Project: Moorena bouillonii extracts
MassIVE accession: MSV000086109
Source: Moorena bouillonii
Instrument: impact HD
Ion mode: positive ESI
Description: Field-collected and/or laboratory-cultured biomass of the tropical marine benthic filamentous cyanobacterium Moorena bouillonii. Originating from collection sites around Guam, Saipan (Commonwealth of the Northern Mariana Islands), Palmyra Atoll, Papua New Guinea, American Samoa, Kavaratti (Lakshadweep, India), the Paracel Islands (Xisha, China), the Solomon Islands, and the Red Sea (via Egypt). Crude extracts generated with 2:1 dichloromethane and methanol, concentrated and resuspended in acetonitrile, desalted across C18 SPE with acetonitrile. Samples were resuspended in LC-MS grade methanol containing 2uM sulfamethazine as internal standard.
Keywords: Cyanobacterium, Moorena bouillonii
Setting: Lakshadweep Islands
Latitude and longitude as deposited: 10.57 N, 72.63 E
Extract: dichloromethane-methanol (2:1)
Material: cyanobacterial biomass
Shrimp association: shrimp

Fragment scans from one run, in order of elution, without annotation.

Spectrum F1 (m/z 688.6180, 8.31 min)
# abundant [above 20% of base peak]
685.4379 686.4399 688.6174
# less abundant [5-20%]
374.2612 685.5599 686.5703
# low abundance [below 5%]
168.0353 169.0465 239.0763 355.0534 356.0602 360.0179 418.3252 600.5374 601.5379 618.5353 619.5323 685.3289 686.6546

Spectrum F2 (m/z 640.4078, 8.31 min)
# abundant [above 20% of base peak]
604.4310 605.4315 606.4305 637.5443 640.4063
# less abundant [5-20%]
363.2080 562.4212 607.4332 638.5462
# low abundance [below 5%]
90.9457 158.9401 237.0899 338.1551 364.1996 391.2849 516.5134 568.4559 569.4585 570.4496 604.3338

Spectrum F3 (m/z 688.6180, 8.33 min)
# abundant [above 20% of base peak]
685.4352 688.6175
# less abundant [5-20%]
374.2664 686.4393 686.5654
# low abundance [below 5%]
123.0151 155.0259 167.0349 225.1117 330.3047 359.0239 360.0273 406.3253 420.3380 430.0838 600.5324 602.5328 618.5323 619.5360 654.4154 685.5474 686.6898

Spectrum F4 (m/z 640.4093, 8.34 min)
# abundant [above 20% of base peak]
604.4304 605.4332 606.4275 640.4086
# less abundant [5-20%]
568.4516 607.4350 637.5380 638.5418
# low abundance [below 5%]
196.9725 562.4186 563.4255 608.4291 637.4759

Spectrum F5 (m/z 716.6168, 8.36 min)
# abundant [above 20% of base peak]
374.2589 716.6190
# low abundance [below 5%]
308.2490 375.2624 420.3040 713.6235 713.7050 714.6011 714.6290

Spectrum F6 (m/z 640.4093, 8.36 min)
# abundant [above 20% of base peak]
604.4307 605.4375 606.4261 640.4059
# less abundant [5-20%]
568.4516 607.4302 637.5358 638.5428
# low abundance [below 5%]
237.0941 283.2470 608.4434

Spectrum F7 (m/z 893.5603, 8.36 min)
# abundant [above 20% of base peak]
539.2404 540.2424 615.2563 893.5602
# less abundant [5-20%]
541.2468 616.2571
# low abundance [below 5%]
538.2322 570.2577 614.2543 617.2635 890.5179

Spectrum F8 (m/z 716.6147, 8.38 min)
# abundant [above 20% of base peak]
716.6187
# less abundant [5-20%]
374.2592
# low abundance [below 5%]
251.0854 283.2523 308.2440 375.2635 420.3017 713.6035 713.7198 714.6053 714.6898

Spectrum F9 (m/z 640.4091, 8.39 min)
# abundant [above 20% of base peak]
604.4321 605.4335 606.4294 637.5380 640.4071
# less abundant [5-20%]
568.4593 607.4268 638.5448
# low abundance [below 5%]
390.2755 562.4196 563.4199 569.4583 608.4323

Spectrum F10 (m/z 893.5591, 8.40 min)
# abundant [above 20% of base peak]
539.2397 540.2436 615.2576 893.5604
# less abundant [5-20%]
541.2445 616.2620
# low abundance [below 5%]
538.2341 583.2374 614.2496 617.2592

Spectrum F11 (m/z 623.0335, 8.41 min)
# abundant [above 20% of base peak]
477.9842 540.0032 558.0149 623.0322
# less abundant [5-20%]
311.9363 331.9416 351.9498 393.9641 413.9704 415.9656 455.9835 475.9922 478.9878 541.0037
# low abundance [below 5%]
289.9289 290.9196 395.9584 457.9761 620.3885

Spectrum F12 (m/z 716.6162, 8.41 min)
# abundant [above 20% of base peak]
716.6174
# less abundant [5-20%]
374.2578
# low abundance [below 5%]
132.9606 177.0930 283.0993 308.2437 375.2597 376.2710 420.2987 649.5207 700.6192 713.4307 713.6223

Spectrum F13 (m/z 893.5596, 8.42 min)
# abundant [above 20% of base peak]
539.2392 540.2452 615.2563 893.5636
# less abundant [5-20%]
541.2417 616.2631
# low abundance [below 5%]
538.2355 542.2458 583.2326 584.2206 890.5654 891.5988

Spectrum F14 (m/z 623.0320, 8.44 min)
# abundant [above 20% of base peak]
477.9846 540.0040 558.0136 623.0313
# less abundant [5-20%]
331.9458 351.9522 353.9440 373.9578 393.9652 413.9737 415.9636 455.9816 457.9734 475.9887 541.0031
# low abundance [below 5%]
269.9214 287.9340 289.9308 329.9504 391.9715 395.9613 559.0180

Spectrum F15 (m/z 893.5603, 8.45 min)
# abundant [above 20% of base peak]
539.2399 540.2448 893.5581
# less abundant [5-20%]
541.2414 614.2490 615.2576 616.2628
# low abundance [below 5%]
542.2531 570.2560 583.2333 587.2565 615.1987 617.2580

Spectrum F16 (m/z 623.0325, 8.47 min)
# abundant [above 20% of base peak]
477.9845 540.0027 558.0139 623.0324
# less abundant [5-20%]
125.9651 291.9263 331.9437 333.9400 351.9519 353.9477 393.9632 413.9685 415.9692 455.9883 475.9940 541.0095
# low abundance [below 5%]
269.9221 289.9294 457.9761 620.3885

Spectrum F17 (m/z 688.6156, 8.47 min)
# abundant [above 20% of base peak]
685.4390 688.6173
# less abundant [5-20%]
600.5300 686.4433 686.5686
# low abundance [below 5%]
90.9462 239.0788 374.2537 407.3273 408.3249 602.5302 605.4722 618.5295 619.4788 619.5377 620.5396 652.4062 653.4160 654.4053 685.5358 685.6702

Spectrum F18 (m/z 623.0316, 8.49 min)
# abundant [above 20% of base peak]
477.9857 540.0048 558.0167 623.0313
# less abundant [5-20%]
289.9296 290.9158 331.9426 351.9515 373.9560 393.9663 413.9711 415.9690 455.9817 475.9900 541.0049 559.0189 620.3845
# low abundance [below 5%]
125.9651 269.9211 311.9360 353.9446 457.9811

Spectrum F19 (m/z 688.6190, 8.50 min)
# abundant [above 20% of base peak]
685.4382 688.6177
# less abundant [5-20%]
600.5236 686.4412 686.5771
# low abundance [below 5%]
169.0439 175.1156 181.0642 225.1126 237.0944 330.3067 390.2564 601.5238 617.4310 620.5428 652.4191 653.4108 654.3962 685.5239 685.6891

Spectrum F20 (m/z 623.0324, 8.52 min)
# abundant [above 20% of base peak]
393.9641 477.9871 540.0045 558.0145 623.0325
# less abundant [5-20%]
289.9290 331.9448 351.9513 413.9713 415.9651 455.9835 475.9909 541.0064 620.3915
# low abundance [below 5%]
125.9659 239.0732 291.9274 353.9442 559.0165

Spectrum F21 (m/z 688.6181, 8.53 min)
# abundant [above 20% of base peak]
685.4354 688.6184
# less abundant [5-20%]
652.4075 653.4141 686.4417 686.5777
# low abundance [below 5%]
168.0342 169.0425 171.0432 225.1129 352.2645 390.2568 408.3120 600.5225 601.5340 618.5396 619.5475 654.3955 655.4143 685.5389 685.6747 686.6837

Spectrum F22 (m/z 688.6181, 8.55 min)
# abundant [above 20% of base peak]
685.4390 688.6177
# less abundant [5-20%]
600.5259 652.4103 654.4031 686.4375 686.5620
# low abundance [below 5%]
107.9381 169.0457 225.1131 237.0960 265.0901 330.3061 390.2505 406.3175 618.5328 653.4057 655.4145 685.5413

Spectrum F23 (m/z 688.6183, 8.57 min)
# abundant [above 20% of base peak]
685.4373 688.6178
# less abundant [5-20%]
600.5215 652.4066 654.4092 686.4413 686.5748
# low abundance [below 5%]
105.0397 123.0130 155.0282 169.0419 175.1164 225.1102 406.3290 420.3349 616.4319 617.5183 618.5394 653.4144 655.4090 685.5480 686.6782

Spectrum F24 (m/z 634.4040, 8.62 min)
# abundant [above 20% of base peak]
239.0744 366.1808 479.2691 634.4050
# less abundant [5-20%]
224.1473 240.0769 246.1320 367.1835 480.2703
# low abundance [below 5%]
124.9946 156.1184 210.1316 225.0572 241.0786 264.1439 352.1687 355.2568 377.2321 589.2731 631.4525 631.5280 632.6116

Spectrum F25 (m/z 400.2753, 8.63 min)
# abundant [above 20% of base peak]
400.2749
# low abundance [below 5%]
90.9462 123.0136 196.9743 226.9358 270.3120

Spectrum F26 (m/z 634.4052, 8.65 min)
# abundant [above 20% of base peak]
224.1496 239.0736 366.1810 479.2709 634.4045
# less abundant [5-20%]
156.1158 225.0558 225.1543 240.0780 246.1309 352.1641 367.1861
# low abundance [below 5%]
90.9467 196.1533 199.0768 353.1622 355.2502 377.2403 379.2061 480.2737 632.5282 632.6124

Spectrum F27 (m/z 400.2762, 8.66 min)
# abundant [above 20% of base peak]
400.2759
# low abundance [below 5%]
90.9440 398.3515

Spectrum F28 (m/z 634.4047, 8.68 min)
# abundant [above 20% of base peak]
239.0735 366.1807 634.4042
# less abundant [5-20%]
224.1491 225.0571 240.0757 246.1302 355.2464 367.1816 479.2668 480.2755
# low abundance [below 5%]
123.0163 124.9951 156.1140 193.0662 225.1522 226.9317 247.1310 264.1458 352.1775 631.4551 632.6003

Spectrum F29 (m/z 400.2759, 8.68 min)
# abundant [above 20% of base peak]
400.2758
# low abundance [below 5%]
398.3737

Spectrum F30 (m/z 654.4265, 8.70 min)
# abundant [above 20% of base peak]
618.4467 619.4486 620.4437 654.4241
# less abundant [5-20%]
360.2457 621.4491 651.5546 652.5665
# low abundance [below 5%]
123.0151 582.4626 583.4786 585.2854 651.4499 652.6356

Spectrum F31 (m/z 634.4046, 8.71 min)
# abundant [above 20% of base peak]
239.0747 366.1801 479.2688 634.4045
# less abundant [5-20%]
224.1468 240.0812 480.2748
# low abundance [below 5%]
124.9944 225.0563 246.1350 326.1853 352.1646 355.2520 367.1830 377.2306 379.2173 632.5543 632.6125

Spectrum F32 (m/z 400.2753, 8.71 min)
# abundant [above 20% of base peak]
400.2751
# low abundance [below 5%]
90.9477 196.9763

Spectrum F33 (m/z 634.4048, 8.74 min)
# abundant [above 20% of base peak]
239.0737 366.1801 479.2688 634.4040
# less abundant [5-20%]
224.1492 225.0574 246.1303 352.1625 367.1825 480.2711
# low abundance [below 5%]
100.0841 156.1172 158.9466 226.1954 240.0784 368.1926 377.2302 532.3662 631.4342 631.5259 632.5340 632.5672

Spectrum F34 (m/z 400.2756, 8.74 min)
# abundant [above 20% of base peak]
400.2754
# low abundance [below 5%]
90.9471

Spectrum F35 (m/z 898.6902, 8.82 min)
# abundant [above 20% of base peak]
898.6899
# low abundance [below 5%]
262.1290 489.2911 490.3039 539.2369 540.2380 541.2551 602.3874 672.5234

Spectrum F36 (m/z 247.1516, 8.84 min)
# abundant [above 20% of base peak]
124.0607 148.0635
# less abundant [5-20%]
107.0329 125.0650 165.0920
# low abundance [below 5%]
83.0283 108.0341

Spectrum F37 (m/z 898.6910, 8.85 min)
# abundant [above 20% of base peak]
898.6893
# less abundant [5-20%]
602.3822
# low abundance [below 5%]
262.1269 366.1857 489.2914 540.2414 541.2212 603.3799 616.2571 658.5092 785.6055 786.6031

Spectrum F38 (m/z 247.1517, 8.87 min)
# abundant [above 20% of base peak]
124.0608
# less abundant [5-20%]
107.0324 148.0639 165.0922
# low abundance [below 5%]
83.0298 125.0633

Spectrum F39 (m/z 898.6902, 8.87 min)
# abundant [above 20% of base peak]
898.6892
# low abundance [below 5%]
248.1124 262.1294 366.1824 489.2899 490.2941 539.2337 540.2460 544.4323 602.3761 617.2664 658.4946

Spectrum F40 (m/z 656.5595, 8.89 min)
# abundant [above 20% of base peak]
360.2455 618.4464 619.4501 620.4465 621.4532 654.4215 654.6558 656.5596
# less abundant [5-20%]
361.2451 622.4596
# low abundance [below 5%]
90.9459 158.9415

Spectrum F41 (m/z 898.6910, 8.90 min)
# abundant [above 20% of base peak]
898.6897
# less abundant [5-20%]
489.2885 602.3763
# low abundance [below 5%]
216.9082 224.1471 226.9338 248.1118 366.1694 539.2412 541.2377 544.4346 603.3812 658.4991 757.5799 785.6064 895.5795 896.5678

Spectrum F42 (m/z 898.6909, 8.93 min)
# abundant [above 20% of base peak]
898.6908
# less abundant [5-20%]
602.3782
# low abundance [below 5%]
224.1487 248.1099 262.1263 362.1833 465.2498 489.2855 540.2452 541.2258 544.4379 603.3768 658.5059 672.5239 785.5994

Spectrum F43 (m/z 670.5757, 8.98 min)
# abundant [above 20% of base peak]
374.2589 670.5760
# less abundant [5-20%]
375.2614 632.4579 668.5578
# low abundance [below 5%]
162.0670 165.1053 167.0436 197.0596 248.1879 283.2466 311.2878 372.2393 633.4708 634.4626 635.4623 667.4006 668.4357

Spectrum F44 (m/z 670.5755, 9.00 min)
# abundant [above 20% of base peak]
374.2591 670.5756
# less abundant [5-20%]
375.2629
# low abundance [below 5%]
167.0462 196.9763 283.2531 311.2826 372.2443 376.2625 632.4576 633.4715 634.4590 668.4442 668.5644 668.6636

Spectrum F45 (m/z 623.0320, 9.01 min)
# abundant [above 20% of base peak]
477.9854 540.0042 558.0153 623.0305
# less abundant [5-20%]
331.9472 351.9543 393.9653 395.9593 413.9690 415.9683 455.9840 457.9845 475.9919 541.0053
# low abundance [below 5%]
269.9294 287.9322 289.9333 291.9268 311.9345 352.9399 373.9594 478.9879

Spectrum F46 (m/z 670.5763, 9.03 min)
# abundant [above 20% of base peak]
374.2590 670.5760
# less abundant [5-20%]
375.2625
# low abundance [below 5%]
167.0462 248.1851 283.2520 376.2650 632.4636 668.5618

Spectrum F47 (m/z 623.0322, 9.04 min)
# abundant [above 20% of base peak]
475.9883 477.9813 540.0032 558.0162 623.0317
# less abundant [5-20%]
289.9294 331.9441 351.9525 373.9576 393.9647 413.9692 415.9642 455.9817 478.9911 541.0041
# low abundance [below 5%]
125.9672 416.9538

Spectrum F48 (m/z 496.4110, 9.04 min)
# abundant [above 20% of base peak]
230.1010 300.1830 496.4116
# less abundant [5-20%]
158.9419 231.1029 282.1701 298.1715 301.1890 313.1903 336.7931 493.2201 494.5634
# low abundance [below 5%]
64.9411 90.9462 193.0634 229.0937 299.1666 427.3399 439.2202

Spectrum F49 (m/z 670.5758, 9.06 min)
# abundant [above 20% of base peak]
374.2588 670.5758
# less abundant [5-20%]
375.2619
# low abundance [below 5%]
167.0474 248.1833 376.2642

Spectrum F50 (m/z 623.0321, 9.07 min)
# abundant [above 20% of base peak]
475.9914 477.9859 540.0036 558.0161 623.0331
# less abundant [5-20%]
289.9302 329.9462 331.9448 393.9650 413.9689 415.9654 455.9834 478.9854 541.0054 559.0135
# low abundance [below 5%]
351.9473

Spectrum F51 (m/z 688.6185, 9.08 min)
# abundant [above 20% of base peak]
685.4373 688.6158
# less abundant [5-20%]
686.4417 686.5496
# low abundance [below 5%]
158.0956 164.0862 224.1009 225.1127 226.2009 330.3087 350.2520 352.2802 406.3178 600.5286 601.5322 618.5397 620.5274 652.4046 653.4237 654.3979 686.6068 686.6513

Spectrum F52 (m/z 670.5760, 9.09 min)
# abundant [above 20% of base peak]
374.2592 670.5757
# less abundant [5-20%]
375.2614
# low abundance [below 5%]
167.0465 248.1835 376.2644 632.4632 668.5612

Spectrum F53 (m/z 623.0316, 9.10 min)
# abundant [above 20% of base peak]
475.9916 477.9849 540.0048 558.0159 623.0305
# less abundant [5-20%]
287.9348 289.9324 331.9429 351.9518 373.9553 393.9659 413.9703 415.9694 455.9801 457.9758 541.0004
# low abundance [below 5%]
290.9115 353.9455 395.9544 478.9948

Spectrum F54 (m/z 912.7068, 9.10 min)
# abundant [above 20% of base peak]
912.7055
# less abundant [5-20%]
262.1285 616.3912
# low abundance [below 5%]
224.1471 226.9314 264.1419 366.1798 376.2024 377.2045 479.2678 503.3052 558.4518 617.4211 618.3998 672.5191 799.6317

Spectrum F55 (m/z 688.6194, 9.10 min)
# abundant [above 20% of base peak]
685.4386 688.6179
# less abundant [5-20%]
158.0952 352.2734 600.5269 686.4435 686.5510
# low abundance [below 5%]
104.0317 155.0273 168.0399 169.0439 170.0345 195.0787 195.1559 226.1993 330.3013 335.1574 422.3502 618.5333 652.3997 654.4128 685.6639

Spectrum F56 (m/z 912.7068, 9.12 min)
# abundant [above 20% of base peak]
912.7078
# low abundance [below 5%]
224.1485 246.1324 262.1281 263.1326 366.1849 376.2034 503.3024 504.3112 558.4492 616.3983 617.4029 618.3981 672.5168 673.5245 799.6270 800.6143 910.6972

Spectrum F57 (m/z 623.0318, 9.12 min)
# abundant [above 20% of base peak]
393.9634 477.9846 540.0034 558.0153 623.0312
# less abundant [5-20%]
331.9419 413.9727 415.9641 455.9835 475.9906 541.0087
# low abundance [below 5%]
204.9571 289.9291 291.9272 351.9529

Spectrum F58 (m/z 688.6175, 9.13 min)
# abundant [above 20% of base peak]
688.6193
# less abundant [5-20%]
226.1987 685.4373 686.4349
# low abundance [below 5%]
64.9439 158.0951 168.0340 169.0413 197.0577 225.1148 308.1971 330.3039 352.2673 406.3198 407.3182 600.5229 601.5276 618.5397 652.4122 654.3962 686.5507 686.6432

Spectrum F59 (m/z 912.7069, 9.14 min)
# abundant [above 20% of base peak]
912.7074
# less abundant [5-20%]
262.1270 616.3928
# low abundance [below 5%]
224.1484 246.1315 263.1301 264.1430 366.1824 376.2006 377.2294 479.2684 480.2705 503.3067 504.3106 558.4470 617.3980 672.5161 673.5186 757.5683 799.6187 800.6291 910.6834

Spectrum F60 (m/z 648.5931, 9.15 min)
# abundant [above 20% of base peak]
226.1998 227.2017 504.5114
# less abundant [5-20%]
142.0992 156.1167 170.1329 177.1440 195.1545 268.2512 505.5150
# low abundance [below 5%]
97.0699 125.0690 226.9290 269.2581 370.2876 645.5796 646.5605

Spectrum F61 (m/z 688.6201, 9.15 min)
# abundant [above 20% of base peak]
685.4341 688.6183
# less abundant [5-20%]
226.2013 686.4417
# low abundance [below 5%]
169.0432 205.1019 225.1100 280.1697 303.0687 352.2753 353.1517 600.5254 601.5211 618.5433 619.5378 654.4036 685.5672 686.5496 686.6022 686.6781

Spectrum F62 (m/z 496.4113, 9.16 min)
# abundant [above 20% of base peak]
230.1017 300.1873 301.1896 496.4104
# less abundant [5-20%]
158.9415 229.0968 231.1040 298.1676 302.1854 313.1909 318.7835 336.7920 493.2243
# low abundance [below 5%]
290.9473 307.1365 354.8002 426.3307 437.1824

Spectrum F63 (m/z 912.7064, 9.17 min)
# abundant [above 20% of base peak]
912.7067
# less abundant [5-20%]
262.1277 616.3931
# low abundance [below 5%]
224.1491 239.0742 263.1262 366.1828 376.2008 377.2130 474.2907 479.2724 480.2725 503.3061 504.3087 558.4520 559.4518 617.3997 672.5216 673.5168 757.5724 799.6245 800.6232
